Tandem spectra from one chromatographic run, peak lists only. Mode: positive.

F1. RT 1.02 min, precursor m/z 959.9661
743.728 4
759.569 3
773.665 4
787.623 4
808.612 5
819.117 3
870.087 3
956.219 4
957.989 5
959.966 100

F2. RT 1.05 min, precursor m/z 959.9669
233.124 4
475.854 4
767.609 4
774.795 4
837.071 4
843.915 4
896.694 3
916.669 4
959.962 100

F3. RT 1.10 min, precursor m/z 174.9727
97.994 37
106.999 42
116.006 100
117.007 9
125.008 33
132.004 10
137.001 48
137.999 9
138.949 11
138.999 9
146.005 52
147.005 10
158.963 11
174.969 17

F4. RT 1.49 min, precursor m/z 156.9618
97.994 28
106.961 8
106.999 45
108.994 7
116.006 100
116.973 12
117.004 19
125.011 7
125.969 8
133.979 15
137.003 12
137.972 8
138.001 9
146.007 40

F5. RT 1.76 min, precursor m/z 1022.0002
101.001 8
102.997 4
427.009 4
743.647 4
788.679 6
826.069 4
873.601 4
904.788 4
918.876 4
943.497 4
943.888 7
943.991 100
944.993 37
946.000 19

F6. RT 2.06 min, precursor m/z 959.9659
162.012 6
539.789 7
837.492 6
959.963 100

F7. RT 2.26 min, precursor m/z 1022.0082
101.005 5
529.005 5
545.469 6
558.498 4
620.458 6
758.642 5
858.699 5
924.107 5
925.969 5
940.717 5
943.990 100
945.001 25
945.344 5
945.995 17

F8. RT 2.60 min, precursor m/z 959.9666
301.176 5
305.137 4
461.036 6
605.733 4
712.691 4
729.059 6
755.652 5
818.786 5
852.860 5
941.010 6
949.976 4
959.967 100

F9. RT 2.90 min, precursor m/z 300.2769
135.098 3
140.141 4
180.984 4
193.090 4
210.167 4
220.939 4
239.112 4
240.985 3
257.240 4
259.981 4
260.072 4
262.077 4
263.733 3
300.277 100

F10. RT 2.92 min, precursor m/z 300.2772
140.144 5
141.149 3
162.971 4
176.083 2
220.097 3
221.108 2
229.071 2
235.172 3
257.249 3
263.730 3
264.235 3
281.038 2
298.135 3
300.277 100

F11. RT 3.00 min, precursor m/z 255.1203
140.051 8
151.075 11
178.943 11
179.104 57
192.072 9
196.952 8
197.974 8
235.093 13
237.042 8
237.113 9
249.781 8
253.101 16
253.140 21
255.121 100

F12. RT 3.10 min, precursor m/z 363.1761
157.067 10
165.132 9
169.105 10
193.119 100
254.091 8
259.163 8
283.922 10
286.305 15
300.179 10
301.180 9
329.197 9
337.054 9
361.165 11
363.178 19

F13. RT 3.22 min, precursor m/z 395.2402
149.064 12
159.111 12
161.098 11
205.086 16
216.124 11
235.146 12
241.070 20
267.164 11
287.107 12
351.086 11
351.123 11
354.652 12
393.224 66
395.240 100

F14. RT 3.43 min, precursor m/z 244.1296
127.114 3
149.103 3
160.137 3
167.064 3
180.986 3
181.788 3
203.103 100
204.107 14
205.116 4
215.057 3
219.122 3
221.113 14
222.119 4
239.084 3

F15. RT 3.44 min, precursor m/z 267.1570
124.056 6
151.037 7
164.072 11
178.096 6
181.014 6
183.065 7
197.065 8
203.103 21
227.107 7
234.042 7
237.124 7
263.122 6
265.140 17
267.157 100

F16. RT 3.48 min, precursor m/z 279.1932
135.003 10
181.944 9
203.103 100
204.109 9
209.098 11
209.150 12
214.095 10
228.131 10
232.052 8
239.090 8
248.105 11
254.992 13
277.141 14
279.191 14

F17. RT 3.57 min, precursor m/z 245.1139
113.039 11
123.042 12
142.042 10
159.119 10
167.064 15
171.025 10
172.058 10
186.928 9
188.999 9
203.104 100
204.106 17
221.111 22
236.096 10
245.116 28

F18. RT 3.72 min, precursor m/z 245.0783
125.002 5
141.149 5
156.041 4
162.973 6
171.067 4
180.976 5
195.073 4
197.082 4
203.105 25
204.118 4
218.113 5
221.115 4
243.129 6
245.078 100

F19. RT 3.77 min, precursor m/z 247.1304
107.889 6
119.083 5
134.980 6
142.037 5
148.909 6
152.990 6
180.038 4
189.114 5
208.087 6
226.073 5
231.119 6
239.084 4
245.080 40
247.130 100

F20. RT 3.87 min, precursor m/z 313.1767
136.985 10
137.060 9
150.124 10
219.072 8
231.135 8
235.137 9
256.916 8
267.042 9
269.158 8
277.725 10
308.788 11
311.166 10
311.269 8
313.176 100

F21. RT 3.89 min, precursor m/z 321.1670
160.987 3
162.974 8
180.988 4
203.144 3
208.952 3
240.986 7
245.079 10
246.112 3
252.920 3
282.840 3
319.158 6
319.191 9
319.227 9
321.166 100

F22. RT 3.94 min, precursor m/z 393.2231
143.087 13
145.065 13
147.054 12
149.057 16
211.099 11
223.134 16
262.090 11
313.133 12
316.201 12
348.186 12
352.870 13
373.106 12
391.208 18
393.223 100

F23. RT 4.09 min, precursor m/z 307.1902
125.059 10
135.003 9
177.141 9
183.095 10
219.139 40
220.137 20
221.144 9
227.106 10
229.033 9
231.137 15
247.093 9
268.189 10
287.930 9
307.190 100

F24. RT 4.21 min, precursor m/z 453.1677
124.866 5
145.101 5
184.004 5
198.081 6
199.841 5
231.074 5
239.139 6
247.093 5
261.112 6
320.124 6
346.984 6
417.227 5
451.219 6
453.166 100

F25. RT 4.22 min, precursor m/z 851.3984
215.066 8
217.795 6
261.089 7
406.889 7
425.862 7
437.192 100
438.197 21
439.192 9
439.269 7
483.824 7
671.720 8
678.578 9
745.199 7
807.999 12

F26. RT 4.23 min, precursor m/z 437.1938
113.096 2
167.108 3
179.104 3
185.129 2
234.939 2
244.142 2
279.063 3
301.104 2
358.411 3
398.399 3
399.229 2
403.948 3
427.906 2
437.193 100

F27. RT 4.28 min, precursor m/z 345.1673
109.067 6
123.040 7
166.124 7
191.103 11
207.100 7
215.022 6
230.887 6
234.173 7
278.067 6
304.154 7
311.178 7
343.176 6
343.233 9
345.165 100

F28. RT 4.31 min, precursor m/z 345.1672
125.111 4
132.091 4
135.054 3
148.992 3
150.103 4
182.057 3
191.107 4
207.112 4
251.098 3
299.923 4
316.151 4
327.199 4
343.134 4
345.166 100

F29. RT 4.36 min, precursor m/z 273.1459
159.084 9
172.999 9
177.124 10
180.153 10
183.958 9
185.086 16
195.107 11
196.126 10
199.108 11
211.145 10
214.084 9
226.744 10
271.129 62
273.145 100

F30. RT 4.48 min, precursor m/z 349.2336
103.066 6
271.138 8
273.144 56
274.149 10
287.169 7
298.031 7
298.137 6
302.895 12
312.250 6
328.995 7
329.168 6
347.105 9
347.182 18
349.234 100

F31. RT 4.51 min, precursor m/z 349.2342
157.828 6
189.103 6
262.951 6
273.152 9
274.140 8
275.061 6
290.183 7
305.173 7
334.206 7
335.214 9
347.183 14
347.212 9
347.257 11
349.234 100

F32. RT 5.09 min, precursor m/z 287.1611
122.073 8
125.144 10
135.083 9
143.009 8
147.084 9
161.098 8
181.099 12
199.152 11
259.211 8
263.920 10
284.304 9
285.148 14
285.177 15
287.162 100

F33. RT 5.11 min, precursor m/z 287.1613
105.066 7
161.101 7
163.075 7
187.108 7
191.140 12
196.939 7
226.945 8
230.176 7
231.056 7
261.913 9
271.157 7
285.103 7
285.278 17
287.162 100

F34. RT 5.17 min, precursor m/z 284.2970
170.123 31
198.919 37
205.060 30
230.931 34
251.906 32
252.902 38
282.170 30
284.299 100

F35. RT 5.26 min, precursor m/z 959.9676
219.169 3
258.129 4
355.154 4
687.091 4
724.694 4
759.760 4
764.678 3
779.843 3
822.930 4
834.774 4
855.831 3
876.532 3
885.636 4
959.963 100

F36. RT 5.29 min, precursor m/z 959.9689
259.099 4
365.133 4
369.164 5
696.231 4
756.143 4
784.335 5
792.265 4
808.272 4
848.650 5
869.716 4
871.795 4
872.947 5
883.759 4
959.965 100

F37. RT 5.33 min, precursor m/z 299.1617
101.003 9
172.089 10
199.087 11
214.917 12
216.923 10
220.937 12
240.036 9
240.243 9
256.026 10
257.240 9
260.119 10
276.155 10
296.905 10
299.163 100

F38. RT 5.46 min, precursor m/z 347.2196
149.055 4
191.144 7
229.190 5
234.908 4
261.182 4
302.864 4
306.101 4
318.964 4
320.109 4
321.022 4
326.033 4
331.265 4
345.198 5
347.219 100

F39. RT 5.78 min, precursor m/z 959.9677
366.119 5
373.191 5
445.838 6
465.822 5
519.222 5
553.277 5
701.339 5
801.518 5
843.822 6
849.120 5
882.866 5
896.246 5
945.937 7
959.966 100

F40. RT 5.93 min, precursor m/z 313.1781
199.101 5
209.124 5
227.884 5
232.929 5
249.964 5
258.900 5
269.060 5
269.139 4
288.058 6
291.766 5
293.134 5
293.209 4
296.894 5
313.177 100

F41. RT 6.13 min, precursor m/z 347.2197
78.102 6
137.094 5
157.948 5
181.077 5
194.120 5
215.077 6
219.077 8
234.118 5
243.052 6
269.151 6
278.093 5
345.202 28
345.243 7
347.218 100

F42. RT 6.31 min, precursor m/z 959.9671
283.174 3
314.098 4
363.253 4
589.874 5
628.879 3
685.235 4
700.027 5
714.227 4
718.233 4
791.626 4
845.643 4
849.224 4
890.163 4
959.968 100

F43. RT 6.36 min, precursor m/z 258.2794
111.124 8
127.154 6
143.104 7
149.074 7
157.871 6
174.973 7
179.037 7
207.177 7
211.065 6
218.930 6
249.137 7
256.172 6
256.299 50
258.279 100

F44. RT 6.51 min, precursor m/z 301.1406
129.071 5
139.038 6
181.102 5
212.914 5
242.125 5
245.079 5
261.083 5
261.128 7
270.941 5
272.036 7
276.893 5
282.903 6
299.146 6
301.141 100

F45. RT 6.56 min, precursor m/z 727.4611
226.952 7
257.126 8
301.145 7
360.837 7
407.230 8
448.258 7
449.236 9
449.329 7
489.778 7
508.241 9
529.228 7
712.547 8
725.462 7
727.459 100

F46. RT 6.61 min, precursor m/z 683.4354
111.046 3
301.140 6
359.223 3
385.233 7
401.136 3
474.357 3
485.730 3
555.799 3
570.758 3
576.784 3
597.309 4
675.688 3
681.396 3
683.434 100

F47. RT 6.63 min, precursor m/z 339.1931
169.125 2
189.024 2
225.188 2
242.931 2
256.205 3
263.121 2
270.882 2
291.191 8
301.135 5
319.228 7
320.232 3
337.191 4
337.234 4
339.194 100

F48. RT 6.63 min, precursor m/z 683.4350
108.088 3
173.022 4
185.086 4
237.109 3
273.160 4
279.103 3
335.240 4
377.266 3
405.232 3
474.388 4
557.875 3
565.304 3
641.344 3
683.432 100

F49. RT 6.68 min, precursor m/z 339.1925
162.103 4
183.119 5
193.127 5
195.137 7
217.140 6
261.073 4
277.118 4
279.123 5
291.195 6
301.146 6
305.213 4
312.876 5
319.232 8
339.193 100

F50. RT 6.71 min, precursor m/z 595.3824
109.104 1
155.073 2
227.014 1
241.042 1
243.117 2
328.150 2
383.223 1
452.486 1
454.389 1
485.339 1
509.271 2
592.422 2
593.393 1
595.380 100

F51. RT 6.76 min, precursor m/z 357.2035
138.829 8
195.879 8
220.932 14
229.118 16
246.122 8
288.915 10
311.162 100
312.163 42
328.168 13
339.187 12
340.197 19
355.187 11
355.270 9
357.202 82

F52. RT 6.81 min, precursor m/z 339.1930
90.924 7
111.076 15
151.074 9
177.123 7
179.144 8
191.167 8
207.097 7
245.874 9
264.134 9
275.197 9
291.193 7
299.896 8
337.229 13
339.193 100

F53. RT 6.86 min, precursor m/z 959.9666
158.961 9
165.081 6
477.296 6
559.112 8
675.709 6
689.985 6
697.760 7
825.434 8
832.809 7
874.489 8
883.269 8
895.694 7
895.806 6
959.963 100

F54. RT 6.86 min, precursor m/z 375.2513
125.131 5
193.159 5
197.051 6
236.136 5
238.039 6
238.942 7
249.106 5
285.184 5
288.926 5
341.078 5
347.296 5
373.110 5
373.231 34
375.250 100

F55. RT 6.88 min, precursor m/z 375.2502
113.130 4
122.062 4
133.102 4
150.976 4
245.160 4
249.148 5
261.128 5
285.709 5
289.100 4
311.961 5
314.928 4
338.011 4
373.234 84
375.250 100

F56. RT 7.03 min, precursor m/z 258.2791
119.085 6
140.923 7
166.167 6
167.079 7
179.145 6
190.178 10
201.069 12
215.034 6
216.929 11
217.085 7
219.201 6
225.122 7
256.262 10
258.279 100

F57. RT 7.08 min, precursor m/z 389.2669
153.042 7
165.132 7
201.126 7
207.091 6
250.928 7
288.924 7
305.170 14
319.099 6
338.030 7
341.212 8
368.836 8
384.818 7
387.249 31
389.267 100

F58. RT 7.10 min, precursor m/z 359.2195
209.114 4
217.120 6
231.133 12
232.143 13
235.126 4
243.139 4
272.172 10
301.176 8
313.176 100
314.179 31
341.208 9
342.210 7
357.199 11
359.219 81

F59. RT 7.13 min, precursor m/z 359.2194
191.100 4
203.104 5
231.136 12
232.140 11
233.148 4
271.166 6
283.165 4
301.174 6
313.177 100
314.181 24
341.208 12
342.205 6
357.206 9
359.218 67

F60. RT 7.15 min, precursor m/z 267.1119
58.999 30
127.111 29
127.884 27
136.057 35
151.100 35
155.112 32
191.123 26
192.093 27
194.130 39
212.142 57
219.959 27
221.153 26
227.133 30
267.112 100

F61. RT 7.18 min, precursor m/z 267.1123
112.116 7
119.113 7
121.070 9
135.112 7
161.131 7
221.150 8
223.004 7
228.125 7
229.135 7
238.143 8
251.170 7
251.751 7
265.139 13
267.112 100

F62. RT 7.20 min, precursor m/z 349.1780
131.091 6
135.119 7
152.071 9
172.097 8
201.188 10
215.101 6
217.164 7
261.149 12
270.316 7
293.137 7
305.212 26
306.241 7
347.219 13
349.179 100

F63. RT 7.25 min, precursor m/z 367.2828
131.082 8
141.097 7
210.107 8
211.152 7
267.192 17
281.916 7
286.307 10
319.231 10
326.235 7
331.174 7
332.200 7
333.282 7
365.266 15
367.281 100

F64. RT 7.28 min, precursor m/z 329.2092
138.068 9
174.139 9
185.128 9
195.106 9
206.161 9
219.130 9
225.881 10
235.127 9
254.135 9
282.307 9
286.311 15
309.246 9
313.219 11
329.209 100

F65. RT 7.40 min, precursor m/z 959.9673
207.137 6
226.948 6
288.920 6
373.271 8
384.225 6
502.242 7
631.687 6
686.726 7
738.304 12
827.757 6
848.140 6
861.197 6
884.263 6
959.966 100

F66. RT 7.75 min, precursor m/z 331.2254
107.968 5
117.068 7
133.099 7
143.087 7
145.100 12
158.106 5
188.146 5
196.119 5
200.937 5
246.227 5
265.194 8
297.677 5
329.246 29
331.225 100

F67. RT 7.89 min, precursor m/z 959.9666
158.966 11
226.950 12
269.132 10
294.215 10
494.551 9
666.911 11
683.762 9
758.816 9
777.400 9
858.092 9
872.189 12
881.240 10
883.256 8
959.962 100

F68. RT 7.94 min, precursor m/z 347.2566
107.045 3
147.088 2
147.113 3
157.069 2
215.130 2
219.122 2
221.159 2
239.193 2
248.161 3
254.909 2
270.325 2
283.214 3
345.236 15
347.255 100

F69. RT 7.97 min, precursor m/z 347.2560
121.061 2
128.062 5
129.091 3
135.117 3
157.102 3
187.160 2
193.771 3
195.125 3
237.109 3
301.216 4
340.064 3
345.161 3
345.238 10
347.255 100

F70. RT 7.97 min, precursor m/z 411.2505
130.077 12
197.085 11
241.118 11
250.137 11
251.126 12
271.055 13
283.161 12
295.164 21
323.186 11
333.184 11
365.208 100
366.211 31
393.236 20
411.247 45

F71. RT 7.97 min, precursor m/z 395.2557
105.072 7
119.081 5
140.919 9
155.105 5
162.128 5
215.139 6
284.925 7
286.180 5
295.206 6
344.944 5
347.266 5
387.372 5
393.237 14
395.255 100

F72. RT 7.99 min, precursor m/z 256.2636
102.090 5
103.949 4
145.096 6
148.960 6
171.111 5
178.987 6
186.906 6
198.863 6
200.201 4
203.146 5
210.087 4
214.919 5
256.263 100

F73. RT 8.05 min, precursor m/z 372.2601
116.060 37
145.102 41
196.122 44
199.107 39
199.146 62
201.165 43
207.123 47
229.158 38
274.190 41
303.196 54
310.869 39
327.235 50
330.979 43
372.256 100

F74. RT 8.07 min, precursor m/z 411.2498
244.140 15
267.183 14
283.183 14
284.173 39
299.158 15
301.177 23
313.180 22
325.175 100
326.181 33
365.206 15
393.237 27
394.243 23
409.225 23
411.248 79

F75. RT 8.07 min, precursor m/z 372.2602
91.050 89
109.067 84
128.064 100
131.091 80
161.096 86
213.182 80
221.186 82
237.115 93
242.094 84
251.139 89
289.188 88
325.132 82
329.142 89
370.239 98

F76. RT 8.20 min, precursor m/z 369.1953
181.008 4
193.059 5
263.130 21
264.135 6
265.149 4
281.143 22
281.198 4
299.151 9
314.172 4
337.163 5
339.724 5
360.274 4
367.225 4
369.194 100

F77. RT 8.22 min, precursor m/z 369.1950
136.125 4
155.038 4
167.076 4
234.076 4
259.163 3
263.132 16
264.134 6
278.123 4
281.141 12
282.148 5
297.176 3
313.165 10
337.171 6
369.194 100

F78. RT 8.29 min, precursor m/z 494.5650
165.127 6
209.153 5
226.951 6
242.289 5
269.063 6
288.918 11
289.926 6
308.230 6
327.094 6
334.693 6
344.142 5
423.212 5
448.983 7
494.564 100

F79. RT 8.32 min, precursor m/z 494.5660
143.080 7
192.093 11
205.103 9
219.180 8
220.931 8
244.161 9
270.322 10
327.242 10
352.878 8
403.139 11
423.315 8
448.224 8
491.308 9
494.564 100

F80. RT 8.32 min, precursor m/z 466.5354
157.988 6
159.081 6
179.035 6
185.120 6
194.950 7
307.031 7
307.223 13
353.203 6
366.260 8
390.170 6
397.263 8
411.256 6
452.427 11
466.533 100

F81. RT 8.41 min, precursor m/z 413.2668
150.106 12
199.148 13
205.086 16
213.135 12
246.156 18
247.130 41
286.210 11
287.154 16
327.189 29
328.191 16
369.195 13
395.260 18
411.313 18
413.270 100

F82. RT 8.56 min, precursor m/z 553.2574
207.106 7
250.156 7
251.092 9
272.292 7
301.131 7
307.220 10
498.463 7
510.011 8
532.007 7
534.512 7
536.977 8
551.288 10
551.320 8
553.256 100

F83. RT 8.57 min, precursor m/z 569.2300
104.982 12
220.934 11
226.943 13
307.221 11
317.093 11
362.969 9
432.852 11
447.904 10
455.263 12
491.361 11
502.082 12
523.061 11
537.525 12
569.229 100

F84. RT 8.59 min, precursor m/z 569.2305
158.963 10
159.963 4
226.951 14
302.230 5
308.219 5
342.222 4
362.925 12
417.833 5
430.914 5
454.245 5
490.809 5
499.863 4
521.578 5
569.230 100

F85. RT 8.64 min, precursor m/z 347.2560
105.080 9
134.068 9
143.072 11
149.099 9
171.124 9
215.177 8
255.215 9
275.206 11
283.201 8
302.886 10
307.205 14
320.676 10
345.240 54
347.255 100

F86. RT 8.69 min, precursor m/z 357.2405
107.085 3
113.079 4
215.168 3
235.253 4
264.134 4
288.922 6
303.099 3
312.295 3
315.292 4
344.272 3
355.110 3
355.280 6
355.412 3
357.240 100

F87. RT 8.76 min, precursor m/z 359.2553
95.087 5
131.089 5
140.082 5
218.164 6
219.107 5
226.950 6
253.843 4
255.740 4
288.921 6
297.231 5
311.237 4
325.014 4
357.241 12
359.256 100

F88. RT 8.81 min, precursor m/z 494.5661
158.973 4
226.951 5
227.071 4
242.286 7
270.325 4
272.973 6
288.926 11
306.153 5
353.278 4
476.797 4
476.962 4
492.538 5
492.796 4
494.565 100

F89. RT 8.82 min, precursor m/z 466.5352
95.089 8
184.890 5
204.923 6
215.256 5
242.285 9
243.294 6
259.157 5
316.134 6
387.183 4
403.204 6
405.289 4
411.253 7
446.839 5
466.531 100

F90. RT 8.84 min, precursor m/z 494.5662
221.941 2
226.950 3
263.168 2
270.308 4
288.924 3
307.219 3
326.210 3
339.972 3
362.924 3
387.188 3
454.954 3
465.225 4
492.548 3
494.564 100

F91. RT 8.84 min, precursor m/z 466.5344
128.076 6
175.147 5
242.282 5
257.155 5
264.121 5
313.711 7
324.164 5
325.804 5
330.907 7
363.895 5
389.181 4
392.209 7
442.173 5
466.534 100

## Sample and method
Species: Cyanobacteria
Acquired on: maXis
Preparation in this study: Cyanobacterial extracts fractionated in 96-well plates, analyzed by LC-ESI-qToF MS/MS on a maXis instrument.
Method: LC-ESI-qToF MS/MS, maXis
Title: Cyanobacteria
